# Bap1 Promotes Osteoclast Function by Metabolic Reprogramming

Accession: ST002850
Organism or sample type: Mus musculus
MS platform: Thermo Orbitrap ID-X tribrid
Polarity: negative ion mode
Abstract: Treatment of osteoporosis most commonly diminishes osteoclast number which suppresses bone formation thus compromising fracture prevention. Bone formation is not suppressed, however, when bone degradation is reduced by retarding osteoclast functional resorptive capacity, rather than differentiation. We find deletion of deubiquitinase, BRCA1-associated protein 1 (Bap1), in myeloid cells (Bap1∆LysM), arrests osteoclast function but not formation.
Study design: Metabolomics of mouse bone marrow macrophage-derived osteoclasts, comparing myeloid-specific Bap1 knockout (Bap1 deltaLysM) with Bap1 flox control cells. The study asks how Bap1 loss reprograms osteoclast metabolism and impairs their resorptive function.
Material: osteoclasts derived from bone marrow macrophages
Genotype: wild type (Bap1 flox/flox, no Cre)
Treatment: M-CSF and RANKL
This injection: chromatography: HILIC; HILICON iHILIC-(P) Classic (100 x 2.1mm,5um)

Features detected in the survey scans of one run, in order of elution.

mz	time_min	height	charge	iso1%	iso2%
123.902	11.63	1.6e4	-	-	-
96.977	11.63	5.9e3	-	-	-
141.021	11.63	3.0e3	-	-	-
256.960	11.63	2.3e3	-	-	-
142.996	11.66	1.5e4	-	-	-
105.936	11.66	9.9e3	-	-	-
181.009	11.69	2.9e4	-	-	-
184.968	11.69	1.2e4	-	-	-
218.921	11.69	8.6e3	-	-	-
190.955	11.72	5.7e4	-	-	-
182.989	11.72	4.2e4	-	-	-
258.913	11.75	2.8e4	-	-	-
205.974	11.75	1.7e4	-	-	-
166.953	11.75	1.3e4	-	-	-
665.775	11.75	1.1e4	-	-	-
320.886	11.75	7.4e3	-	-	-
364.877	11.75	7.1e3	-	-	-
236.931	11.75	6.9e3	-	-	-
430.850	11.75	5.4e3	-	-	-
298.906	11.75	5.4e3	-	-	-
199.955	11.75	5.0e3	-	-	-
187.955	11.78	4.7e4	-	-	-
588.830	11.78	1.9e4	-	-	-
232.966	11.78	1.8e4	-	-	-
600.819	11.78	1.8e4	-	-	-
579.813	11.78	1.4e4	-	-	-
166.954	11.78	1.3e4	-	-	-
620.815	11.78	1.3e4	-	-	-
309.951	11.78	9.4e3	-	-	-
229.966	11.78	9.2e3	-	-	-
324.884	11.78	8.8e3	-	-	-
567.832	11.78	8.4e3	-	-	-
180.961	11.78	8.1e3	-	-	-
453.847	11.78	7.8e3	-	-	-
278.942	11.78	7.0e3	-	-	-
123.971	11.78	6.8e3	-	-	-
180.926	11.78	6.4e3	-	-	-
286.925	11.78	5.7e3	-	-	-
204.976	11.78	5.4e3	-	-	-
164.982	11.78	4.7e3	-	-	-
246.898	11.78	4.2e3	-	-	-
446.846	11.78	4.0e3	-	-	-
536.810	11.78	3.8e3	-	-	-
300.924	11.78	3.4e3	-	-	-
68.089	11.78	3.3e3	-	-	-
408.884	11.81	6.1e4	-	-	-
546.828	11.81	5.9e4	1	7	-
546.822	11.81	5.9e4	1	7	-
296.919	11.81	5.2e4	-	-	-
355.901	11.81	4.9e4	1	32	-
718.754	11.81	3.7e4	-	-	-
522.866	11.81	3.6e4	-	-	-
293.920	11.81	3.5e4	-	-	-
824.716	11.81	3.4e4	-	-	-
588.837	11.81	3.3e4	-	-	-
237.932	11.81	3.3e4	-	-	-
253.927	11.81	3.2e4	-	-	-
269.959	11.81	3.1e4	-	-	-
163.994	11.81	3.1e4	-	-	-
213.971	11.81	2.9e4	-	-	-
458.908	11.81	2.9e4	-	-	-
652.792	11.81	2.8e4	-	-	-
718.765	11.81	2.6e4	-	-	-
559.816	11.81	2.3e4	1	16	-
227.948	11.81	2.3e4	-	-	-
402.884	11.81	2.1e4	-	-	-
124.002	11.81	2.1e4	-	-	-
559.809	11.81	2.1e4	1	19	-
401.370	11.81	1.7e4	-	-	-
168.973	11.81	1.6e4	-	-	-
203.987	11.81	1.6e4	-	-	-
665.782	11.81	1.6e4	-	-	-
144.973	11.81	1.5e4	-	-	-
368.384	11.81	1.4e4	-	-	-
319.935	11.81	1.3e4	-	-	-
468.857	11.81	1.3e4	-	-	-
654.791	11.81	1.3e4	-	-	-
694.804	11.81	1.3e4	-	-	-
211.953	11.81	1.3e4	-	-	-
228.939	11.81	1.2e4	-	-	-
228.927	11.81	1.2e4	-	-	-
579.806	11.81	1.1e4	-	-	-
453.851	11.81	1.1e4	-	-	-
144.979	11.81	1.1e4	-	-	-
378.923	11.81	1.1e4	-	-	-
685.778	11.81	1.0e4	-	-	-
564.876	11.81	1.0e4	-	-	-
295.405	11.81	1.0e4	-	-	-
162.964	11.81	1.0e4	-	-	-
375.922	11.81	9.6e3	-	-	-
758.757	11.81	8.4e3	-	-	-
162.957	11.81	8.2e3	-	-	-
628.822	11.81	8.0e3	-	-	-
335.930	11.81	7.7e3	-	-	-
124.983	11.81	7.3e3	-	-	-
312.914	11.81	7.3e3	-	-	-
124.972	11.81	7.2e3	-	-	-
356.403	11.81	6.1e3	-	-	-
108.007	11.81	6.0e3	-	-	-
479.834	11.81	5.9e3	-	-	-
593.810	11.81	5.9e3	-	-	-
468.853	11.81	5.7e3	-	-	-
389.390	11.81	5.6e3	-	-	-
373.867	11.81	5.5e3	-	-	-
294.914	11.81	5.3e3	-	-	-
467.851	11.81	5.1e3	-	-	-
425.900	11.81	4.1e3	-	-	-
418.904	11.81	3.5e3	-	-	-
138.999	11.83	5.7e4	-	-	-
147.963	11.83	5.7e4	-	-	-
277.925	11.83	5.5e4	-	-	-
352.945	11.83	5.4e4	1	6	-
388.887	11.83	5.4e4	-	-	-
127.001	11.83	4.3e4	-	-	-
314.900	11.83	4.2e4	-	-	-
128.980	11.83	4.0e4	-	-	-
824.730	11.83	4.0e4	-	-	-
362.890	11.83	3.7e4	-	-	-
166.994	11.83	3.5e4	-	-	-
392.938	11.83	3.4e4	-	-	-
522.861	11.83	3.1e4	-	-	-
125.981	11.83	3.0e4	-	-	-
359.891	11.83	2.8e4	-	-	-
206.950	11.83	2.5e4	-	-	-
343.896	11.83	2.4e4	-	-	-
484.852	11.83	2.3e4	-	-	-
173.497	11.83	2.2e4	-	-	-
81.991	11.83	2.2e4	-	-	-
348.387	11.83	2.2e4	-	-	-
230.948	11.83	1.9e4	-	-	-
652.783	11.83	1.9e4	-	-	-
248.961	11.83	1.6e4	-	-	-
396.902	11.83	1.6e4	-	-	-
399.884	11.83	1.6e4	1	43	-
338.929	11.83	1.5e4	-	-	-
377.909	11.83	1.5e4	1	28	-
100.984	11.83	1.5e4	-	-	-
498.905	11.83	1.4e4	-	-	-
335.905	11.83	1.3e4	-	-	-
461.838	11.83	1.3e4	-	-	-
80.012	11.83	1.2e4	-	-	-
498.900	11.83	1.2e4	-	-	-
429.889	11.83	1.1e4	-	-	-
109.986	11.83	1.1e4	-	-	-
673.769	11.83	1.1e4	-	-	-
508.849	11.83	1.0e4	-	-	-
465.856	11.83	1.0e4	-	-	-
444.894	11.83	1.0e4	-	-	-
226.979	11.83	9.9e3	-	-	-
354.924	11.83	9.4e3	-	-	-
182.005	11.83	9.3e3	-	-	-
628.831	11.83	8.9e3	-	-	-
166.963	11.83	8.5e3	-	-	-
302.920	11.83	7.2e3	-	-	-
188.946	11.83	7.1e3	-	-	-
441.896	11.83	6.8e3	-	-	-
131.968	11.83	6.5e3	-	-	-
142.012	11.83	6.5e3	-	-	-
526.832	11.83	6.5e3	-	-	-
68.089	11.83	6.2e3	-	-	-
409.386	11.83	6.1e3	-	-	-
343.920	11.83	4.2e3	-	-	-
243.979	11.83	3.8e3	-	-	-
122.971	11.83	3.6e3	-	-	-
334.911	11.83	3.4e3	-	-	-
145.983	11.83	3.3e3	-	-	-
140.978	11.86	6.0e4	-	-	-
138.941	11.86	5.3e4	-	-	-
628.765	11.86	3.3e4	-	-	-
173.495	11.86	2.5e4	-	-	-
458.911	11.86	2.3e4	-	-	-
734.739	11.86	1.9e4	-	-	-
567.803	11.86	1.8e4	-	-	-
250.940	11.86	1.7e4	-	-	-
396.875	11.86	1.6e4	-	-	-
416.870	11.86	1.6e4	-	-	-
484.848	11.86	1.4e4	-	-	-
98.022	11.86	1.3e4	-	-	-
604.812	11.86	1.2e4	-	-	-
620.777	11.86	1.1e4	-	-	-
76.970	11.86	1.1e4	-	-	-
668.755	11.86	8.3e3	-	-	-
465.833	11.86	6.4e3	-	-	-
165.973	11.86	6.3e3	-	-	-
484.828	11.86	6.0e3	-	-	-
99.043	11.86	4.7e3	-	-	-
404.889	11.86	4.3e3	-	-	-
474.943	11.86	4.1e3	-	-	-
118.952	11.86	4.0e3	-	-	-
502.868	11.86	3.6e3	-	-	-
470.840	11.86	3.0e3	-	-	-
628.773	11.89	5.9e4	-	-	-
562.800	11.89	3.7e4	-	-	-
164.976	11.89	2.6e4	-	-	-
538.840	11.89	2.2e4	-	-	-
620.786	11.89	2.0e4	-	-	-
840.704	11.89	1.9e4	-	-	-
538.835	11.89	1.9e4	-	-	-
734.727	11.89	1.8e4	-	-	-
363.888	11.89	1.8e4	-	-	-
